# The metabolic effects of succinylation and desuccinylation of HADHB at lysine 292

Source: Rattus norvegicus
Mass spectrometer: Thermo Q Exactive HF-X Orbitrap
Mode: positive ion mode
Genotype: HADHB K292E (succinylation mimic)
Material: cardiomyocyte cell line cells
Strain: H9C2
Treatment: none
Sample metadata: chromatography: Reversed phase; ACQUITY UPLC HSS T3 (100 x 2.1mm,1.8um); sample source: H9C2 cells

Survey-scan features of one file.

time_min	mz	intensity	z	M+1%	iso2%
0.27	209.1534	5.8e5	-	-	-
0.27	120.0560	5.5e5	-	-	-
0.27	153.0547	5.0e5	-	-	-
0.27	114.8935	4.9e5	-	-	-
0.27	195.0872	4.7e5	-	-	-
0.28	159.0652	5.0e5	-	-	-
0.28	685.1984	4.5e5	-	-	-
0.28	137.9875	4.2e5	-	-	-
0.29	118.9843	5.3e5	-	-	-
0.29	184.0459	4.8e5	-	-	-
0.29	284.2938	4.7e5	-	-	-
0.29	204.1380	4.2e5	-	-	-
0.31	196.0173	4.3e5	-	-	-
0.32	85.0766	7.0e6	-	-	-
0.32	101.0716	3.5e6	-	-	-
0.32	83.0667	4.9e5	-	-	-
0.32	124.0972	4.9e5	-	-	-
0.32	178.0863	4.6e5	-	-	-
0.32	170.0612	4.5e5	-	-	-
0.32	183.1742	4.4e5	-	-	-
0.32	111.0253	4.1e5	-	-	-
0.33	109.9791	6.2e5	-	-	-
0.33	145.0647	4.7e5	-	-	-
0.34	283.2626	5.2e5	-	-	-
0.34	127.1233	4.5e5	-	-	-
0.34	401.3415	4.0e5	-	-	-
0.36	112.0396	6.0e5	-	-	-
0.36	218.0607	5.5e5	-	-	-
0.36	394.1344	4.3e5	-	-	-
0.37	90.0090	5.9e5	-	-	-
0.37	177.1272	4.9e5	-	-	-
0.37	167.0704	4.2e5	-	-	-
0.37	195.1740	3.9e5	-	-	-
0.38	79.0185	4.6e5	-	-	-
0.38	102.0384	4.0e5	-	-	-
0.38	79.0549	3.9e5	-	-	-
0.39	188.1282	5.9e5	-	-	-
0.39	126.9722	5.9e5	-	-	-
0.39	133.0859	5.2e5	-	-	-
0.39	97.1017	4.8e5	-	-	-
0.39	245.0774	4.5e5	-	-	-
0.39	144.0806	4.5e5	-	-	-
0.41	118.0503	6.1e5	-	-	-
0.41	155.1431	5.9e5	-	-	-
0.41	313.2738	4.9e5	-	-	-
0.41	165.1276	4.6e5	-	-	-
0.41	111.0159	4.6e5	-	-	-
0.41	186.1494	3.9e5	-	-	-
0.42	85.0510	8.6e5	-	-	-
0.42	163.1121	7.3e5	-	-	-
0.42	187.1332	5.8e5	-	-	-
0.42	594.1589	5.6e5	-	-	-
0.42	149.1171	5.0e5	-	-	-
0.42	373.0796	5.0e5	-	-	-
0.42	232.9975	4.3e5	-	-	-
0.42	225.0425	3.8e5	-	-	-
0.43	127.0502	5.1e5	-	-	-
0.43	142.0263	4.4e5	-	-	-
0.45	149.1324	6.3e5	-	-	-
0.45	163.0305	4.3e5	-	-	-
0.45	595.1551	4.1e5	-	-	-
0.45	211.1334	4.0e5	-	-	-
0.45	98.9763	3.8e5	-	-	-
0.46	503.1064	5.3e5	-	-	-
0.46	292.1026	5.2e5	-	-	-
0.46	168.9824	4.3e5	-	-	-
0.46	138.0173	3.9e5	-	-	-
0.47	159.0653	7.3e5	-	-	-
0.47	200.1729	5.5e5	-	-	-
0.47	156.1020	5.4e5	-	-	-
0.47	199.0392	5.3e5	-	-	-
0.47	179.1065	5.2e5	-	-	-
0.47	205.1952	4.8e5	-	-	-
0.47	160.0968	4.3e5	-	-	-
0.47	270.2789	4.3e5	-	-	-
0.48	81.5212	7.0e6	-	-	-
0.48	85.0765	6.2e6	-	-	-
0.48	101.0714	3.3e6	-	-	-
0.48	113.1076	6.8e5	-	-	-
0.48	102.0384	4.2e5	-	-	-
0.50	249.1852	4.7e5	-	-	-
0.50	116.0530	3.9e5	-	-	-
0.51	269.2469	6.4e5	-	-	-
0.51	327.0781	5.2e5	-	-	-
0.51	195.0874	4.9e5	-	-	-
0.51	110.1049	4.4e5	-	-	-
0.51	179.9976	4.4e5	-	-	-
0.51	114.0868	4.1e5	-	-	-
0.52	148.0967	6.6e5	-	-	-
0.52	181.1626	5.0e5	-	-	-
0.53	85.0513	8.1e5	-	-	-
0.53	125.0713	5.2e5	-	-	-
0.53	153.0548	4.3e5	-	-	-
0.53	204.1382	4.2e5	-	-	-
0.55	167.1428	5.5e5	-	-	-
0.55	385.3466	4.9e5	-	-	-
0.55	90.9483	4.7e5	-	-	-
0.56	101.0967	5.0e5	-	-	-
0.57	213.9827	6.2e5	-	-	-
0.58	83.0379	7.0e6	-	-	-
0.58	202.0559	4.7e6	-	-	-
0.58	144.0323	3.0e6	-	-	-
0.58	132.0771	2.5e6	-	-	-
0.58	197.0781	2.5e6	-	-	-
0.58	98.5508	2.4e6	-	-	-
0.58	124.5481	2.3e6	-	-	-
0.58	222.0014	1.9e6	-	-	-
0.58	95.5461	1.5e6	-	-	-
0.58	203.0072	1.5e6	-	-	-
0.58	215.9928	1.3e6	-	-	-
0.58	161.0295	1.3e6	-	-	-
0.58	143.0485	1.2e6	-	-	-
0.58	89.5453	1.2e6	-	-	-
0.58	227.0695	1.1e6	-	-	-
0.58	101.0089	8.7e5	-	-	-
0.58	134.0452	8.1e5	-	-	-
0.58	146.0529	8.1e5	-	-	-
0.58	134.0814	7.3e5	-	-	-
0.58	307.0825	6.6e5	-	-	-
0.60	141.0508	6.6e6	-	-	-
0.60	164.0665	6.4e6	1	20	-
0.60	82.0144	5.7e6	1	12	16
0.60	125.0382	5.4e6	-	-	-
0.60	183.0620	4.5e6	-	-	-
0.60	124.0410	4.4e6	-	-	-
0.60	229.0992	4.1e6	3	34	-
0.60	103.0505	3.2e6	-	-	-
0.60	377.6757	2.9e6	-	-	-
0.60	206.0774	2.7e6	-	-	-
0.60	91.5429	2.4e6	-	-	-
0.60	160.0452	2.3e6	-	-	-
0.60	119.0192	1.9e6	-	-	-
0.60	458.7021	1.8e6	-	-	-
0.60	138.0277	1.7e6	-	-	-
0.60	126.0219	1.6e6	-	-	-
0.60	158.1656	9.4e5	-	-	-
0.60	135.4339	8.4e5	-	-	-
0.60	171.9892	7.5e5	-	-	-
0.60	111.9687	5.8e5	-	-	-
0.61	140.0680	7.1e6	-	-	-
0.61	118.0351	2.6e6	-	-	-
0.61	306.1377	2.0e6	3	37	-
0.61	104.0495	7.0e5	-	-	-
0.62	278.9537	6.8e6	-	-	-
0.62	360.9569	6.1e6	-	-	-
0.62	135.0026	5.6e6	-	-	-
0.62	299.0090	3.8e6	-	-	-
0.62	206.0275	2.8e6	-	-	-
0.62	330.0091	2.3e6	-	-	-
0.62	132.9872	1.7e6	-	-	-
0.63	112.1126	7.7e6	-	-	-
0.63	493.0113	7.1e6	1	24	-
0.63	411.0108	6.7e6	-	-	-
0.63	575.0130	6.6e6	-	-	-
0.63	83.0381	5.4e6	-	-	-
0.63	657.0152	5.0e6	-	-	-
0.63	168.1470	4.5e6	-	-	-
0.63	133.0973	3.8e6	-	-	-
0.63	156.0422	2.9e6	-	-	-
0.63	309.2042	2.4e6	-	-	-
0.63	228.1290	2.0e6	-	-	-
0.65	810.0057	7.7e6	-	-	-
0.65	348.9908	5.2e6	-	-	-
0.65	130.0864	3.9e6	-	-	-
0.65	418.9893	2.8e6	-	-	-
0.65	111.0532	2.7e6	-	-	-
0.65	237.1464	2.1e6	-	-	-
0.65	625.9882	2.0e6	-	-	-
0.65	352.9849	2.0e6	-	-	-
0.66	925.5283	7.7e6	2	165	-
0.66	728.0007	7.5e6	-	-	-
0.66	556.5113	6.7e6	-	-	-
0.66	892.0089	5.0e6	-	-	-
0.66	191.0763	4.9e6	-	-	-
0.66	87.7485	4.1e6	-	-	-
0.66	108.2485	3.8e6	-	-	-
0.66	87.7516	3.3e6	-	-	-
0.66	474.0052	3.3e6	-	-	-
0.66	450.9793	3.3e6	-	-	-
0.66	336.9875	2.9e6	-	-	-
0.66	128.7544	2.7e6	-	-	-
0.66	181.0836	2.0e6	-	-	-
0.66	157.0471	1.3e6	-	-	-
0.67	156.0767	4.7e6	-	-	-
0.67	169.0950	3.3e6	-	-	-
0.67	204.9678	2.4e6	-	-	-
0.67	90.9772	1.8e6	-	-	-
0.67	325.1602	1.3e6	-	-	-
0.68	467.1037	5.3e6	1	45	-
0.68	195.0998	3.4e6	-	-	-
0.68	191.1044	2.0e6	-	-	-
0.69	124.9377	4.5e6	-	-	-
0.69	178.0085	3.3e6	-	-	-
0.69	166.9343	2.6e6	-	-	-
0.69	155.0677	2.2e6	-	-	-
0.69	178.0589	1.6e6	-	-	-
0.71	480.7463	6.9e6	-	-	-
0.71	560.7873	6.4e6	-	-	-
0.71	284.9068	4.7e6	-	-	-
0.71	378.8221	4.3e6	-	-	-
